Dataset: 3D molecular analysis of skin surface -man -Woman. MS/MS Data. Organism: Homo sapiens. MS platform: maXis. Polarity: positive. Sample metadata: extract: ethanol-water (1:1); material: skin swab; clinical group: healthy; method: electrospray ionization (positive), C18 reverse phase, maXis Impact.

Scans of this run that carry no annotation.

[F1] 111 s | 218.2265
```text
104.0292	0.43
125.0599	0.25
139.0769	0.32
141.0952	0.39
144.0317	0.18
144.0747	0.21
156.1123	0.18
159.0999	0.25
165.0986	0.23
175.9639	0.28
183.1026	1.00
191.0747	0.43
```

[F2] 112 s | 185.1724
```text
98.9580	0.47
99.0392	0.43
104.0191	0.63
111.9641	0.40
112.1179	0.36
117.9327	0.38
127.9739	0.40
128.9460	0.36
130.9989	0.50
141.9593	1.00
143.1400	0.33
143.9553	0.42
163.9400	0.44
165.0885	0.39
166.1127	0.48
167.1041	0.38
175.0809	0.36
183.0981	0.83
```

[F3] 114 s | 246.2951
```text
160.9883	0.67
171.0658	0.96
183.0286	0.87
185.0733	1.00
186.0808	0.50
189.0180	0.74
192.1274	0.43
213.0995	0.83
213.1402	1.00
217.1385	0.43
227.1711	0.80
228.9832	0.98
229.2121	0.43
```

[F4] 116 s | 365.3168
```text
109.9295	0.76
114.0735	0.71
151.0701	0.83
164.7926	0.66
167.0687	0.93
187.0291	0.83
243.0559	1.00
247.0492	0.79
253.9809	0.78
254.8949	0.69
260.1444	0.53
273.1238	0.57
305.2435	0.71
306.0366	0.84
306.9981	0.48
313.0909	0.90
349.0848	0.48
363.2451	0.62
```

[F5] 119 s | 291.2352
```text
111.0416	0.48
123.0436	0.85
133.0289	0.26
133.9047	0.32
135.0446	0.25
139.0378	1.00
160.1326	0.28
161.0508	0.31
165.0482	0.39
169.0402	0.32
181.0440	0.34
207.0769	0.32
232.0942	0.26
243.0951	0.34
249.0883	0.29
253.1020	0.29
257.2085	0.27
273.0830	0.25
```

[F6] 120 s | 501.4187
```text
130.0508	0.75
137.0545	0.67
155.0598	0.76
169.0697	0.52
178.0153	0.69
193.0490	1.00
219.9469	0.75
244.9477	0.52
254.1034	0.55
322.1284	0.64
331.1185	0.69
344.8948	0.54
357.1897	0.69
407.1322	0.52
411.3790	0.64
419.2091	0.58
423.1129	0.61
499.0687	0.55
```

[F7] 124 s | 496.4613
```text
76.0395	0.29
97.0294	0.32
133.0562	0.33
139.0440	0.36
145.0433	0.38
153.0592	0.29
154.0602	0.30
185.0836	1.00
186.0930	0.28
194.0647	0.36
197.0743	0.58
210.0796	0.37
311.1205	0.57
316.1136	0.42
317.1183	0.63
317.1546	0.30
369.9864	0.33
484.8965	0.34
```

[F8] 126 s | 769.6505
```text
139.0376	0.44
147.0389	0.32
208.0682	0.31
209.0768	0.32
247.0661	0.31
290.1773	0.38
291.0847	1.00
292.0853	0.32
300.8939	0.40
347.1310	0.35
424.1266	0.33
501.1587	0.31
559.5062	0.43
621.2643	0.42
683.1359	0.48
739.0784	0.34
742.3060	0.40
747.8351	0.35
```

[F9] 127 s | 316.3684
```text
117.0046	0.51
149.0529	0.48
160.9667	0.52
175.0903	0.51
181.0783	0.55
182.0629	0.51
194.0507	0.52
209.0788	0.74
211.0692	0.51
223.0999	1.00
251.0789	0.50
263.0996	0.55
263.1448	0.53
263.2417	0.53
273.2692	0.60
283.0923	0.53
299.1080	0.77
305.9537	0.55
```

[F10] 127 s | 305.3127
```text
137.0608	0.97
138.0632	0.50
153.0586	0.39
176.0764	0.41
179.0380	0.43
197.0525	0.44
199.0687	0.41
218.8936	0.49
223.0939	1.00
242.0991	0.58
244.9652	0.39
253.0850	0.52
259.0647	0.46
268.2010	0.42
287.0903	0.41
288.1600	0.52
303.0855	0.43
303.1271	0.41
```

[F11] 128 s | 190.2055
```text
84.9492	0.46
103.0546	0.56
118.0853	1.00
133.0395	0.59
137.9566	0.46
142.9890	0.44
144.1004	0.52
145.1049	0.42
148.9677	0.52
148.9871	0.42
149.9615	0.72
151.0391	0.60
167.9734	0.46
171.9709	0.27
172.0994	0.63
178.7796	0.06
```

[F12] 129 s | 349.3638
```text
125.0546	0.22
152.9279	0.18
152.9722	0.20
153.0544	0.48
154.0616	0.26
155.0737	0.19
164.0535	0.22
167.9296	0.26
170.0532	0.20
181.0509	0.17
185.0804	1.00
186.0858	0.18
192.0814	0.19
230.1356	0.20
295.1598	0.19
304.0833	0.18
311.1085	0.19
313.1791	0.19
```

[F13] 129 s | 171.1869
```text
109.0269	0.54
110.9698	0.28
114.0894	0.35
115.0606	0.44
125.0948	0.43
126.0603	0.67
136.9559	0.48
140.9739	0.39
141.0613	0.43
142.0983	0.40
143.0415	0.48
152.0730	0.56
167.0619	0.42
169.0501	1.00
```

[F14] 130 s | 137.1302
```text
121.0247	0.33
121.0422	1.00
121.0882	0.49
```

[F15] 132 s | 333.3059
```text
122.0403	0.45
137.0621	0.89
141.1015	0.36
151.0320	0.30
167.0729	1.00
174.0755	0.31
185.0867	0.31
201.1233	0.38
215.1328	0.36
241.1155	0.31
245.1302	0.33
252.0761	0.33
256.0820	0.39
259.0903	0.41
271.1058	0.32
304.1190	0.31
314.0463	0.34
317.2669	0.41
```

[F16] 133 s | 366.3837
```text
105.0256	0.75
110.0705	0.73
120.0811	0.69
122.0427	0.78
127.0297	0.66
130.0512	0.83
137.0595	0.70
151.1031	0.77
155.1262	0.81
167.0714	0.72
168.0771	0.66
223.7843	0.70
244.9687	0.64
251.1644	1.00
323.1066	1.00
341.0428	0.69
347.1552	0.72
360.7285	0.75
```

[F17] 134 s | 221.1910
```text
77.1069	0.49
93.0953	0.52
94.0731	0.75
120.9989	0.43
137.0450	1.00
142.9993	0.40
146.0612	0.66
149.0583	0.45
153.1281	0.74
168.9246	0.38
202.1668	0.65
203.0164	0.78
210.0538	0.85
211.0411	0.60
219.0269	0.63
219.0711	0.77
219.1109	0.63
219.2095	0.54
```

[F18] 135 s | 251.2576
```text
123.0780	0.72
148.0685	0.19
166.9877	1.00
169.1933	0.20
184.9166	0.66
191.1152	0.62
203.1181	0.50
207.1163	0.70
215.0778	0.19
217.1459	0.59
226.0436	0.92
```

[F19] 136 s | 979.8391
```text
185.0759	0.18
271.0539	0.18
310.7866	0.20
331.1501	0.17
418.7923	0.17
428.0827	0.18
440.1385	0.19
454.0985	0.19
501.1589	1.00
502.1666	0.24
503.1542	0.18
629.1151	0.17
633.9555	0.19
737.7589	0.29
741.8342	0.24
781.6186	0.24
831.2248	0.21
950.1045	0.19
```

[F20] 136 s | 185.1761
```text
93.0720	0.28
98.1161	0.25
105.0744	0.28
122.0975	0.25
123.0452	0.23
123.0797	0.41
125.0580	0.46
126.0582	0.23
128.9882	0.30
139.0349	0.23
142.9774	0.30
151.0754	0.40
153.0546	1.00
154.0614	0.34
165.0899	0.63
167.9763	0.25
169.0824	0.53
183.1349	0.24
```

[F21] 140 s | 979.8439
```text
97.0252	0.09
186.0654	0.09
193.0537	0.09
223.0346	0.09
228.0849	0.09
264.8650	0.10
313.1304	0.08
317.0779	0.13
317.1241	0.09
396.0138	0.09
501.1581	1.00
502.1595	0.20
502.2055	0.11
503.1538	0.23
505.1645	0.10
557.1216	0.09
820.5818	0.13
852.6552	0.11
```

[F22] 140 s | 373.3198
```text
114.0831	0.73
131.8262	0.56
133.0903	0.74
165.0620	0.69
189.1177	0.59
198.1126	0.64
205.0252	0.66
229.0687	0.79
263.0901	0.60
263.2063	0.69
267.0586	0.54
291.1369	0.51
292.0271	0.54
309.6787	0.86
314.2476	0.66
325.0693	0.49
355.1228	1.00
357.2069	0.61
```

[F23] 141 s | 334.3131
```text
118.0640	1.00
123.0448	0.54
130.0622	0.63
132.0811	0.62
136.0726	0.60
137.0595	0.98
138.0643	0.55
149.0602	0.71
150.0896	0.61
159.0740	0.53
167.0670	0.76
188.0713	0.87
189.0696	0.53
205.0954	0.79
225.1040	0.58
255.9993	0.54
263.0052	0.53
317.1105	0.66
```

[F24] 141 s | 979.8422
```text
196.0650	0.17
261.9102	0.18
337.0963	0.22
384.1417	0.22
409.1886	0.21
411.7364	0.20
468.2112	0.19
496.2034	0.17
498.6754	0.24
499.8981	0.26
501.1535	1.00
502.1586	0.45
503.1725	0.26
571.0485	0.18
742.1042	0.18
773.1736	0.17
821.3400	0.18
854.6550	0.21
```

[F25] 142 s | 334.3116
```text
101.9730	0.58
118.0618	0.58
120.0832	0.64
123.0449	0.61
131.0712	0.73
167.0673	0.58
173.1528	0.64
181.0487	0.61
183.0811	0.62
189.0710	0.64
205.0909	1.00
249.0717	0.59
269.1668	0.62
275.0453	0.77
301.1871	0.64
315.1373	0.69
318.1115	0.61
319.1059	0.62
```

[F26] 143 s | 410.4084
```text
115.0330	1.00
173.0717	0.69
175.0932	0.81
220.0731	0.83
253.1170	0.78
257.0385	0.71
261.0416	0.76
278.1542	0.78
318.1328	0.72
322.1558	0.81
364.7379	0.90
366.0501	0.79
369.1249	0.78
372.1628	0.76
391.0995	0.74
403.1497	0.72
407.6931	0.72
408.1884	0.78
```

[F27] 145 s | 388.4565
```text
119.0867	0.12
132.1006	0.13
156.1042	0.15
178.0201	0.11
207.1391	0.11
207.1462	0.12
207.1572	0.17
213.0370	0.13
215.1303	0.12
261.0868	0.12
285.1857	0.12
299.1567	0.13
309.1611	0.13
323.6541	0.12
367.0826	0.12
371.2265	1.00
372.2318	0.26
379.7014	0.16
```

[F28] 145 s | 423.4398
```text
124.0357	0.67
135.1205	1.00
194.0616	0.83
197.1115	0.76
209.0710	0.73
210.1109	0.70
236.0907	0.70
239.1641	0.73
249.1503	0.68
251.0888	0.70
291.1542	0.73
357.1509	0.71
371.1118	0.73
379.1123	0.71
384.1979	0.73
392.0999	0.77
398.2388	0.76
413.6894	0.74
```

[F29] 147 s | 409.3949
```text
136.0749	0.76
173.0794	0.56
206.0014	0.58
209.0823	0.58
235.1009	0.52
250.0742	0.63
251.1326	0.51
261.1636	0.62
262.1614	0.58
266.1034	0.59
268.0643	0.54
323.1742	0.77
339.0500	0.66
351.0026	0.57
351.2188	0.61
391.0953	0.52
407.1224	0.57
407.1851	1.00
```

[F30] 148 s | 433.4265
```text
117.0564	0.78
136.0727	0.72
144.9447	0.80
145.0549	0.88
147.0460	0.83
176.0980	0.77
203.0273	0.68
209.0681	0.70
219.0971	0.72
229.0990	0.75
245.1777	0.72
261.1156	0.92
280.0842	0.77
338.2374	0.73
345.1412	0.73
355.1906	0.88
400.2305	1.00
431.2113	0.80
```

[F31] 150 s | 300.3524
```text
121.0250	0.61
126.1321	0.83
132.0824	1.00
134.0587	0.68
137.0524	0.75
143.0919	0.67
159.0868	0.65
170.0636	0.61
197.0865	0.65
223.8678	0.71
231.1030	0.65
238.1437	0.65
253.1520	0.68
257.2368	0.78
259.0717	0.78
260.0719	0.65
282.1362	0.87
298.1253	0.77
```

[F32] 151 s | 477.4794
```text
120.0809	0.89
122.0843	1.00
163.2087	0.67
169.0456	0.71
183.1402	0.73
187.1036	0.76
199.0912	0.73
203.1065	0.71
246.1439	0.81
247.1313	0.73
267.1106	0.68
279.1290	0.70
317.0332	0.92
355.1340	0.70
417.1645	0.84
421.2344	0.73
433.1775	0.75
475.2426	0.68
```

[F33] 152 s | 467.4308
```text
136.0763	1.00
151.0467	0.98
153.1251	0.79
190.0793	0.68
205.0906	0.73
225.0747	0.92
243.0806	0.92
267.1105	0.86
279.1655	0.89
281.1277	0.84
283.1357	0.94
295.2081	0.70
317.0933	0.73
361.1740	0.71
375.4323	0.78
377.1847	0.86
382.6533	0.75
456.7560	0.84
```

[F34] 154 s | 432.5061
```text
125.0905	0.14
126.0448	0.20
133.0861	0.15
165.0774	0.16
210.1165	0.16
221.1339	0.18
229.1199	0.20
248.0426	0.16
326.1357	0.16
327.2022	0.17
353.2018	0.15
368.0665	0.14
370.1270	0.15
397.0678	0.15
410.8649	0.20
415.2535	1.00
415.3404	0.15
416.2573	0.22
```

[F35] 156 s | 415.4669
```text
127.0856	0.45
133.0845	1.00
137.0562	0.38
145.0476	0.41
161.1031	0.42
170.0544	0.37
173.0820	0.39
175.0956	0.49
187.0601	0.39
226.0819	0.44
230.1148	0.45
245.1272	0.41
258.0825	0.38
268.0740	0.53
295.1740	0.41
313.0247	0.44
386.0667	0.45
407.7449	0.47
```

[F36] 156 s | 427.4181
```text
129.0966	0.70
182.1533	0.63
184.0706	0.78
193.1394	0.58
217.0723	0.65
227.1273	0.57
229.1530	0.54
265.1360	1.00
274.9989	0.62
295.1398	0.58
326.2254	0.63
357.1768	0.68
387.1544	0.58
409.1805	0.62
413.2114	0.65
422.2315	0.82
423.2010	0.61
425.1641	0.70
```

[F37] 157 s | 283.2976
```text
159.0892	0.37
163.0590	0.30
165.0622	0.35
211.0985	0.30
211.2200	0.26
219.0677	0.44
223.0854	0.25
225.1079	0.26
229.1171	0.27
244.2405	0.31
245.1120	0.25
247.1317	0.29
251.0352	0.26
251.0804	0.26
263.1227	0.31
265.1402	0.69
266.1417	0.54
281.1316	1.00
```

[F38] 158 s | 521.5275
```text
97.0313	0.76
160.0269	0.57
203.0758	0.58
220.9953	0.61
253.1426	0.59
271.1131	0.57
273.1022	0.62
283.1399	0.59
288.1439	0.82
309.1124	0.62
341.2159	0.72
370.2771	0.61
438.2499	0.59
481.2793	0.67
496.5992	1.00
508.8950	0.70
518.9632	0.79
519.7930	0.79
```

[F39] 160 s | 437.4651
```text
134.0446	0.87
148.0611	0.69
151.0394	0.71
211.0607	0.57
211.0954	1.00
237.1097	0.75
249.1532	0.62
274.0330	0.66
277.1778	0.80
281.1440	0.61
303.0927	0.74
314.1312	0.74
320.0876	0.72
345.0486	0.85
348.2717	0.77
385.1135	0.85
388.2006	0.66
403.2853	0.59
```

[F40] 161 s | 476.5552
```text
122.0358	0.15
133.0832	0.25
153.1028	0.17
177.1131	0.52
200.0242	0.15
265.1664	0.21
267.1510	0.16
290.0680	0.16
305.1048	0.15
307.6891	0.18
327.1998	0.20
415.2358	0.18
432.2540	0.17
443.0728	0.15
444.1750	0.18
447.2542	0.16
459.2787	1.00
460.2779	0.38
```

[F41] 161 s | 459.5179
```text
131.0435	0.71
131.0823	0.78
133.0373	0.60
133.0847	1.00
177.1124	0.56
185.0622	0.56
187.1007	0.58
191.0705	0.57
198.1012	0.74
207.0671	0.57
209.0791	0.57
247.1092	0.60
259.0613	0.56
339.2328	0.56
363.8256	0.57
415.2574	0.58
426.0585	0.77
428.2051	0.82
```

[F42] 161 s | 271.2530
```text
107.0044	0.75
123.0799	0.75
129.0920	0.75
135.1109	0.71
147.1157	0.71
158.9633	0.80
164.0561	0.70
177.1128	0.90
184.9946	1.00
215.1237	0.75
219.0907	0.93
228.0576	0.80
228.1027	0.93
229.0172	0.93
230.2233	0.88
259.0997	0.81
269.1281	0.78
269.1728	0.85
```

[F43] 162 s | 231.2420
```text
91.0501	0.38
93.9396	0.52
96.9604	0.36
98.0647	0.59
149.0260	0.37
157.0924	0.57
176.0288	0.45
183.0780	0.43
183.1238	0.41
184.1133	0.43
187.1361	0.35
195.1353	0.35
197.1194	0.46
211.1385	0.47
212.0879	0.38
213.1122	1.00
214.1037	0.38
229.2119	0.35
```

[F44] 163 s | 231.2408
```text
92.8667	0.48
111.0790	0.64
117.0952	0.47
125.0594	0.58
125.0994	0.75
130.0662	0.60
157.0853	0.48
159.0891	0.56
160.1273	0.62
160.1344	0.61
164.0080	0.62
176.1004	0.56
181.0005	0.66
213.1165	1.00
213.1531	0.58
229.0760	0.86
229.1773	0.51
229.2104	0.56
```

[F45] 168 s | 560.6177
```text
149.9933	0.11
153.0500	0.11
155.0727	0.16
181.0471	0.18
181.0815	0.12
183.0527	0.11
199.1012	0.13
209.0838	0.11
343.0919	0.11
385.1163	0.11
437.2262	0.11
437.2572	0.11
483.6639	0.14
500.3291	0.13
543.3027	1.00
544.3054	0.68
545.3066	0.16
556.2667	0.14
```

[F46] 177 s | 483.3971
```text
95.0521	0.13
139.0766	0.15
141.0523	0.13
172.0421	0.13
175.0828	0.13
175.8710	0.13
181.0475	1.00
182.0540	0.29
183.0551	0.13
199.0585	0.18
200.0587	0.19
203.0660	0.14
207.0564	0.18
241.0686	0.13
241.0971	0.13
283.0730	0.15
325.0863	0.36
343.0990	0.48
```

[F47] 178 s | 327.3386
```text
123.0473	0.68
124.0515	0.72
177.1109	0.63
181.0544	1.00
186.0795	0.60
190.8131	0.62
211.1307	0.59
241.1349	0.68
242.1495	0.67
267.2661	0.60
275.1944	0.65
287.1216	0.63
288.0800	0.62
306.0626	0.73
311.1064	0.64
316.6764	0.67
317.6686	0.81
325.1932	0.90
```

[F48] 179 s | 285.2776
```text
111.0731	0.84
139.0158	0.77
151.0352	0.89
165.1292	0.81
175.0570	0.84
181.1109	0.70
209.0889	0.74
211.0529	0.74
220.1388	0.91
225.1146	0.72
241.0982	0.67
250.1540	0.74
253.0799	0.82
263.0751	0.68
266.0527	0.67
267.1541	0.63
283.1037	0.74
283.1399	1.00
```

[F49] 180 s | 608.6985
```text
85.9779	0.20
133.0845	0.29
137.0614	0.21
209.0947	0.21
267.1536	0.33
291.1143	0.22
356.1374	0.22
357.1708	0.18
367.1838	0.18
396.8553	0.18
446.1380	0.19
455.5426	0.20
473.2211	0.19
489.8918	0.19
537.5034	0.24
591.3593	1.00
592.3494	0.39
605.1992	0.22
```

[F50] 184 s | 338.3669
```text
133.0923	0.55
166.0872	0.69
173.0570	0.45
176.0301	0.43
189.0434	0.40
205.1234	0.43
208.0778	0.46
219.1214	0.50
232.1341	0.44
241.1327	0.56
262.1180	0.41
285.1738	0.39
322.1827	0.39
327.6956	0.43
329.1851	1.00
329.6977	0.41
330.1894	0.44
336.1515	0.44
```

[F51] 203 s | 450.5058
```text
133.0831	0.58
135.0794	0.38
152.9241	0.42
164.1031	0.39
177.1103	1.00
198.0633	0.41
199.1236	0.75
221.1376	0.72
223.0834	0.38
243.1522	0.70
249.0759	0.37
268.0886	0.48
288.1753	0.46
331.1985	0.38
342.0814	0.38
397.1651	0.40
428.2245	0.43
429.8855	0.36
```

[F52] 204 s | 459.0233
```text
133.0848	0.76
183.1089	0.49
188.1040	0.43
210.1145	0.45
232.1342	0.56
244.1576	0.48
254.1385	0.45
268.1668	0.44
298.1676	0.55
313.0934	0.44
327.1264	0.45
375.2186	0.43
434.7841	0.53
439.2433	0.47
450.2720	1.00
450.7734	0.71
451.2681	0.59
457.1414	0.59
```

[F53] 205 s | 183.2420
```text
86.0002	0.21
110.1065	0.16
110.9873	0.09
122.0982	0.29
123.0455	0.26
125.0578	0.13
125.9874	0.13
130.1213	0.19
131.0513	0.13
137.0570	0.16
141.0528	0.17
141.9546	0.16
141.9712	0.23
156.1372	1.00
157.1493	0.27
167.1016	0.21
169.0492	0.25
181.1192	0.22
```

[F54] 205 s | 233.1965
```text
110.9747	0.71
111.0460	1.00
121.0627	1.00
144.9574	0.61
175.1072	0.64
178.0501	0.92
179.0737	0.85
180.1378	0.56
190.9648	0.82
191.0583	0.44
195.0728	0.48
197.1096	0.41
214.0848	0.49
217.0706	0.66
217.1134	0.97
231.0982	0.51
231.1648	0.25
```

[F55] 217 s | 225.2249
```text
115.0359	0.48
121.9116	0.40
127.0731	0.42
133.0958	0.51
138.0417	0.55
161.0986	0.49
175.9642	0.44
180.1139	0.46
185.0421	0.49
196.1082	0.48
207.0974	0.44
208.1324	0.46
209.1481	1.00
209.1902	0.43
214.1317	0.55
217.1237	0.49
223.0688	0.47
223.1342	0.40
```

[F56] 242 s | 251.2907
```text
155.0671	0.46
157.0233	0.76
173.8662	0.75
201.0931	1.00
208.1059	0.84
212.0077	0.78
213.0898	0.79
222.1091	0.38
223.0948	0.62
232.9830	0.40
233.1433	0.65
249.1100	0.24
249.1552	0.76
```

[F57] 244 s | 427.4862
```text
107.0830	0.42
124.0824	0.53
161.0884	0.47
163.0236	0.40
187.0905	0.52
189.0333	0.40
226.0825	0.45
235.0954	0.46
262.1137	0.42
271.0902	0.44
271.1296	0.46
284.0782	0.44
381.1029	0.44
386.7327	0.48
409.2528	0.64
417.1240	0.41
417.7470	0.49
425.2557	1.00
```

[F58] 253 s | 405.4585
```text
125.0957	0.31
159.0790	0.19
162.0820	0.16
181.0539	0.17
199.1306	0.16
215.0833	0.19
217.1394	0.39
217.1778	0.18
227.1281	0.18
231.1029	0.16
245.1362	0.72
261.1057	0.18
334.6640	0.20
369.2287	0.54
370.2253	0.17
387.2351	1.00
388.2429	0.25
402.6900	0.20
```

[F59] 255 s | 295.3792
```text
109.0998	0.35
132.8793	0.34
137.0586	0.33
143.0870	0.34
149.1308	0.34
160.1273	0.53
161.1336	0.56
171.0957	0.53
194.1086	0.35
195.0107	0.36
200.0837	0.32
206.2523	0.39
215.9745	0.32
231.2106	0.36
241.1993	0.32
277.2127	1.00
278.2145	0.36
286.2252	0.34
```

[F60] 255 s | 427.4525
```text
128.0589	0.41
155.1014	0.34
192.0791	0.30
206.0866	0.30
233.1586	0.32
261.1059	0.30
275.1212	0.33
294.2076	0.30
302.1894	0.29
317.1008	0.32
321.1530	0.31
348.8997	0.30
354.2574	0.35
359.1692	0.29
366.1338	0.34
393.2708	0.32
396.2755	0.32
425.2519	1.00
```
